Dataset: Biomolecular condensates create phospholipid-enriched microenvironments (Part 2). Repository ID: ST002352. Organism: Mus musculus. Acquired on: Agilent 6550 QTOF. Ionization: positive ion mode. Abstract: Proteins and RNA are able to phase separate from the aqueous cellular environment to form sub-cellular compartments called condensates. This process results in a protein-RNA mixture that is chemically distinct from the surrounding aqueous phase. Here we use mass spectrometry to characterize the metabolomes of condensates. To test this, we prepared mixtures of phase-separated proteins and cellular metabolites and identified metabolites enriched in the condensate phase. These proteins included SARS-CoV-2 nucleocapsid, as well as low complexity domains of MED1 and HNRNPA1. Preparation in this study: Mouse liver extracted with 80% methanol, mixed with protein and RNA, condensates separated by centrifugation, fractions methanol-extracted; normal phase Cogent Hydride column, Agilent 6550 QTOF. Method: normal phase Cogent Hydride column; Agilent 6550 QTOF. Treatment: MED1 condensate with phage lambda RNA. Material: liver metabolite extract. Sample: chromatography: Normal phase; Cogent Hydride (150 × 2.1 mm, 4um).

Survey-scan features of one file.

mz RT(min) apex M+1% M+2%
285.2 4.83 2.6e4 - -
297.3 4.83 2.4e4 - -
255.2 4.85 3.5e4 - -
353.2 4.85 2.7e4 - -
297.2 4.85 2.7e4 - -
271.2 4.85 2.2e4 - -
269.2 4.87 3.1e4 - -
61.0 4.87 3.0e4 - -
241.2 4.87 2.9e4 - -
283.3 4.87 2.5e4 - -
313.3 4.92 2.7e4 - -
931.2 4.92 2.4e4 - -
333.1 4.98 3.2e4 - -
152.1 5.00 2.2e4 - -
121.1 5.01 2.4e4 - -
766.5 5.13 2.1e4 - -
227.2 5.16 2.5e4 - -
925.2 5.16 2.3e4 - -
766.5 5.38 2.2e4 - -
901.2 5.44 2.9e4 - -
638.1 5.44 2.3e4 - -
346.0 5.44 2.3e4 - -
744.6 5.69 3.3e4 - -
716.5 5.76 3.7e4 - -
718.5 5.78 3.3e4 - -
766.5 6.30 3.5e4 - -
740.5 6.37 2.8e4 - -
460.1 6.42 2.9e4 - -
793.2 6.67 2.7e4 - -
1335.3 6.68 2.4e4 - -
190.1 6.74 2.3e4 - -
59.1 7.28 2.6e4 - -
520.3 7.41 2.8e4 - -
580.2 7.46 3.6e4 - -
480.3 7.96 3.5e4 - -
859.2 8.21 3.5e4 - -
405.0 8.21 2.9e4 - -
901.2 8.22 2.6e4 - -
372.1 8.47 3.1e4 - -
144.1 8.47 2.7e4 - -
276.1 8.59 3.0e4 - -
546.3 8.60 2.6e4 - -
374.3 8.60 2.3e4 - -
402.3 8.62 2.1e4 - -
241.2 8.69 1.8e4 - -
145.1 8.79 1.7e4 - -
546.3 8.80 2.4e4 - -
382.1 8.80 2.1e4 - -
391.3 8.80 1.7e4 - -
416.3 8.80 1.5e4 - -
192.1 8.82 3.0e4 - -
828.6 8.82 1.9e4 - -
390.2 8.82 1.9e4 - -
374.3 8.82 1.8e4 - -
388.3 8.82 1.8e4 - -
360.2 8.82 1.8e4 - -
402.3 8.82 1.8e4 - -
416.3 8.82 1.6e4 - -
444.3 8.82 1.5e4 - -
430.4 8.82 1.5e4 - -
444.4 8.82 1.4e4 - -
213.2 8.82 1.4e4 - -
400.3 8.82 1.3e4 - -
908.5 8.84 2.5e4 58 -
227.2 8.85 1.6e4 - -
820.6 8.87 2.3e4 53 -
1136.6 8.87 1.2e4 - -
199.2 8.87 9.4e3 - -
297.1 8.88 1.7e4 - -
882.5 8.90 2.6e4 61 -
844.5 8.90 1.2e4 - -
201.1 8.90 9.1e3 - -
796.6 8.94 2.8e4 47 -
338.0 8.94 1.1e4 - -
890.6 8.95 2.0e4 - -
794.6 8.95 1.9e4 - -
227.2 8.95 1.6e4 - -
792.6 8.95 1.6e4 - -
213.2 8.95 1.5e4 - -
124.1 8.98 1.6e4 - -
271.2 8.98 9.9e3 - -
285.2 9.00 1.3e4 - -
297.3 9.00 1.1e4 - -
768.6 9.02 1.5e4 - -
754.5 9.05 3.5e4 48 -
206.1 9.05 2.1e4 - -
299.3 9.05 1.2e4 - -
380.1 9.07 3.1e4 - -
770.6 9.07 2.1e4 54 -
822.6 9.07 1.1e4 - -
233.1 9.08 3.6e4 - -
146.0 9.08 1.3e4 - -
238.1 9.08 1.1e4 - -
356.1 9.10 3.4e4 - -
473.3 9.10 1.1e4 - -
302.0 9.12 3.6e4 - -
631.1 9.15 2.2e4 - -
796.5 9.15 1.4e4 - -
744.6 9.17 3.4e4 49 -
746.6 9.17 2.3e4 - -
324.1 9.17 1.5e4 - -
746.6 9.20 1.7e4 - -
148.1 9.22 3.6e4 - -
332.1 9.23 3.3e4 - -
227.2 9.23 2.0e4 - -
173.1 9.25 2.1e4 - -
285.2 9.27 1.6e4 - -
470.3 9.27 1.5e4 - -
374.3 9.28 2.5e4 - -
706.5 9.28 2.4e4 - -
388.3 9.28 2.4e4 - -
416.3 9.28 2.0e4 - -
196.1 9.28 2.0e4 - -
330.2 9.28 1.9e4 - -
444.3 9.28 1.9e4 - -
386.3 9.28 1.8e4 - -
386.3 9.28 1.8e4 - -
418.3 9.28 1.7e4 - -
145.1 9.28 1.7e4 - -
444.4 9.28 1.7e4 - -
374.3 9.28 1.6e4 - -
458.3 9.28 1.5e4 - -
432.3 9.28 1.5e4 - -
418.3 9.28 1.4e4 - -
404.3 9.28 1.3e4 - -
217.1 9.28 1.3e4 - -
360.2 9.30 3.1e4 - -
346.2 9.30 2.9e4 - -
391.3 9.30 2.8e4 - -
430.4 9.30 2.4e4 - -
430.3 9.30 2.3e4 - -
402.3 9.30 2.3e4 - -
416.3 9.30 2.3e4 - -
388.3 9.30 1.9e4 - -
344.2 9.30 1.9e4 - -
372.3 9.30 1.8e4 - -
404.3 9.30 1.8e4 - -
400.3 9.30 1.7e4 - -
414.3 9.30 1.7e4 - -
458.4 9.30 1.6e4 - -
188.1 9.30 1.6e4 - -
332.2 9.30 1.5e4 - -
488.4 9.30 1.5e4 - -
316.2 9.30 1.4e4 - -
414.4 9.30 1.4e4 - -
400.3 9.30 1.3e4 - -
532.3 9.31 2.9e4 - -
376.2 9.31 2.3e4 - -
647.1 9.31 2.3e4 - -
402.3 9.31 2.1e4 - -
358.1 9.31 2.1e4 - -
390.2 9.31 1.8e4 - -
372.3 9.31 1.5e4 - -
432.3 9.31 1.3e4 - -
174.1 9.33 2.6e4 - -
227.2 9.33 2.0e4 - -
285.2 9.37 1.7e4 - -
190.1 9.38 3.5e4 - -
703.0 9.38 2.1e4 - -
643.1 9.41 1.8e4 - -
701.0 9.43 1.9e4 - -
255.2 9.48 1.7e4 - -
297.3 9.48 1.6e4 - -
299.3 9.50 1.9e4 - -
227.2 9.51 2.4e4 - -
176.1 9.53 3.3e4 - -
269.2 9.53 2.6e4 - -
255.2 9.53 2.5e4 - -
61.0 9.53 2.1e4 - -
285.2 9.53 2.0e4 - -
268.1 9.53 2.0e4 - -
313.3 9.53 1.9e4 - -
283.3 9.53 1.7e4 - -
271.2 9.53 1.7e4 - -
306.1 9.53 1.7e4 - -
654.3 9.53 1.7e4 - -
241.2 9.55 2.7e4 - -
147.1 9.55 2.4e4 - -
262.1 9.55 2.1e4 - -
415.2 9.55 1.8e4 - -
387.0 9.55 1.7e4 - -
269.2 9.55 1.6e4 - -
251.0 9.56 2.8e4 - -
274.1 9.56 1.8e4 - -
222.1 9.61 2.0e4 - -
213.2 9.63 3.5e4 - -
146.1 9.68 3.3e4 - -
656.1 9.73 2.8e4 - -
322.1 9.78 3.5e4 - -
179.0 9.79 3.1e4 - -
331.1 9.79 2.4e4 - -
813.7 9.83 2.9e4 - -
317.1 9.86 2.3e4 - -
351.0 9.86 2.3e4 - -
89.1 9.88 2.8e4 - -
259.1 9.89 2.5e4 - -
59.1 9.93 3.1e4 - -
641.1 9.93 2.7e4 - -
318.3 9.93 2.4e4 - -
340.1 10.11 2.5e4 - -
781.6 10.13 2.6e4 - -
310.1 10.13 2.3e4 - -
689.6 10.14 1.9e4 - -
131.1 10.16 3.4e4 - -
252.1 10.18 3.0e4 - -
261.1 10.18 2.0e4 - -
262.2 10.19 3.2e4 - -
306.1 10.21 2.6e4 - -
351.1 10.24 3.0e4 - -
173.1 10.28 3.2e4 - -
583.1 10.28 2.5e4 - -
161.1 10.31 2.4e4 - -
542.3 10.46 2.8e4 - -
131.1 10.54 3.1e4 - -
174.1 10.54 2.5e4 - -
173.1 10.56 2.7e4 - -
129.1 10.57 2.3e4 - -
351.2 10.59 2.6e4 - -
222.1 10.61 3.3e4 - -
321.1 10.61 2.4e4 - -
450.4 10.62 3.6e4 - -
249.1 10.62 3.1e4 - -
60.0 10.62 2.2e4 - -
624.3 10.64 3.2e4 - -
446.3 10.64 2.5e4 - -
494.3 10.65 2.4e4 - -
161.1 11.05 3.2e4 - -
482.4 11.17 2.7e4 - -
153.1 11.18 3.5e4 - -
316.2 11.20 3.5e4 - -
222.1 11.23 3.6e4 - -
268.2 11.23 2.8e4 - -
191.1 11.27 3.5e4 - -
100.1 11.27 2.8e4 - -
145.1 11.37 3.6e4 - -
159.1 11.37 3.1e4 - -
173.1 11.37 3.0e4 - -
265.0 11.43 2.7e4 - -
321.1 11.47 2.5e4 - -
111.1 11.47 2.1e4 - -
224.1 11.50 2.7e4 - -
338.3 11.52 2.8e4 - -
307.6 11.53 3.1e4 - -
60.0 11.53 2.3e4 - -
254.2 11.55 2.4e4 - -
224.2 11.55 2.0e4 - -
196.1 11.56 3.5e4 - -
202.1 11.56 2.8e4 - -
232.1 11.58 2.6e4 - -
169.1 11.60 2.1e4 - -
720.1 11.61 3.5e4 - -
210.2 11.63 2.7e4 - -
192.2 11.65 2.6e4 - -
508.2 11.65 2.5e4 - -
235.2 11.71 2.2e4 - -
257.9 11.75 1.7e4 - -
739.2 11.76 2.1e4 - -
357.2 11.76 1.9e4 - -
681.2 11.78 2.0e4 - -
433.2 11.80 1.8e4 - -
350.2 11.80 1.8e4 - -
155.2 11.81 1.9e4 - -
317.1 11.83 1.8e4 - -
274.2 11.83 1.4e4 - -
202.2 11.85 2.6e4 - -
343.3 11.86 1.1e4 - -
150.1 11.88 2.3e4 - -
249.2 11.88 1.4e4 - -
905.1 11.90 1.4e4 - -
203.1 11.90 1.2e4 - -
309.0 11.91 3.5e4 - -
168.1 11.91 3.0e4 - -
473.3 11.91 2.3e4 - -
399.3 11.91 1.0e4 - -
624.1 11.93 1.1e4 - -
921.2 11.99 3.2e4 - -
695.4 11.99 2.6e4 - -
247.1 12.03 1.5e4 - -
216.2 12.04 3.2e4 - -
915.2 12.19 2.6e4 - -
165.1 12.19 1.5e4 - -
304.2 12.31 2.3e4 - -
901.2 12.34 2.5e4 - -
60.0 12.38 1.6e4 - -
102.1 12.56 3.5e4 - -
159.1 12.57 3.6e4 - -
235.1 12.57 2.1e4 - -
366.2 12.57 1.9e4 - -
785.2 12.61 1.7e4 - -
124.1 12.67 1.4e4 - -
222.1 12.82 1.7e4 - -
915.2 12.89 1.7e4 - -
317.1 13.15 1.6e4 - -
353.2 13.22 1.7e4 - -
901.2 13.29 2.8e4 - -
329.1 13.42 2.6e4 - -
321.1 13.43 2.7e4 - -
304.2 13.67 2.2e4 - -
288.1 13.73 2.3e4 - -
100.1 13.95 2.6e4 - -
119.1 13.95 2.1e4 - -
262.2 14.11 3.4e4 - -
372.1 14.29 2.4e4 - -
233.1 14.31 3.0e4 - -
372.1 14.62 2.4e4 - -
173.1 15.05 2.2e4 - -
233.1 15.42 2.4e4 - -
129.1 16.05 2.7e4 - -
321.1 16.36 2.5e4 - -
119.1 16.46 3.2e4 - -
174.1 16.49 3.6e4 - -
385.1 17.35 2.4e4 - -
629.2 18.91 1.8e4 - -
695.4 19.01 1.0e4 - -
651.1 19.14 1.0e4 - -
393.1 19.14 1.0e4 - -
64.0 19.19 2.0e4 - -
105.0 19.24 1.7e4 - -
368.1 19.29 1.4e4 - -
359.0 19.31 1.2e4 - -
222.1 19.32 1.5e4 - -
695.4 19.44 9.0e3 - -
236.1 19.60 1.1e4 - -
922.0 19.62 1.3e4 - -
922.0 19.97 1.2e4 - -
222.1 20.12 1.3e4 - -
222.1 20.35 1.3e4 - -
328.0 20.40 1.4e4 - -
317.1 21.62 3.2e4 - -
321.1 22.22 3.1e4 - -
296.1 22.38 1.6e4 - -
60.1 22.42 9.3e3 - -
310.1 22.47 8.7e3 - -
306.1 22.60 1.1e4 - -
249.1 22.71 1.8e4 - -
60.1 22.81 9.1e3 - -
121.1 22.85 9.0e3 - -
318.9 22.86 3.3e4 - -
310.1 22.86 9.5e3 - -
527.0 22.86 5.7e3 - -
384.0 22.86 5.5e3 - -
617.9 22.91 1.6e4 - -
143.1 22.93 7.6e3 - -
117.1 22.93 5.6e3 - -
517.9 22.93 5.4e3 - -
306.1 22.95 1.1e4 - -
225.1 22.98 8.9e3 - -
177.1 23.00 3.4e4 - -
417.0 23.00 6.9e3 - -
721.9 23.01 6.2e3 - -
317.9 23.03 1.0e4 - -
163.1 23.03 7.7e3 - -
191.1 23.08 6.0e3 - -
418.0 23.11 1.5e4 - -
173.1 23.13 7.8e3 - -
187.1 23.13 7.1e3 - -
462.0 23.16 8.3e3 - -
333.0 23.18 8.9e3 - -
515.9 23.19 9.1e3 - -
539.9 23.21 9.1e3 - -
392.0 23.23 1.2e4 - -
184.1 23.28 1.5e4 - -
275.0 23.29 8.7e3 - -
339.0 23.29 7.8e3 - -
249.1 23.33 2.4e4 - -
330.1 23.39 2.8e4 - -
514.9 23.41 1.4e4 - -
317.1 23.41 9.6e3 - -
450.0 23.41 8.1e3 - -
249.1 23.43 2.5e4 - -
437.0 23.44 8.4e3 - -
512.9 23.49 1.9e4 - -
249.1 23.51 2.6e4 - -
303.0 23.51 1.1e4 - -
518.9 23.51 1.1e4 - -
225.1 23.51 1.0e4 - -
327.0 23.52 2.0e4 - -
330.1 23.54 2.8e4 - -
383.3 23.54 1.1e4 - -
275.0 23.54 9.2e3 - -
241.0 23.59 9.7e3 - -
342.0 23.61 1.9e4 - -
289.0 23.61 1.6e4 - -
262.0 23.62 1.4e4 - -
249.1 23.69 2.8e4 - -
528.0 23.72 1.1e4 - -
236.1 23.82 3.2e4 - -
436.0 23.87 2.6e4 - -
357.0 23.87 2.4e4 - -
392.0 23.87 1.0e4 - -
215.0 23.89 1.5e4 - -
229.0 23.89 1.3e4 - -
616.9 23.89 1.1e4 - -
250.0 23.91 3.0e4 - -
372.0 23.91 1.7e4 - -
359.0 23.97 1.2e4 - -
119.1 24.00 1.5e4 - -
222.1 24.02 2.0e4 - -
217.1 24.02 1.0e4 - -
330.1 24.04 3.2e4 - -
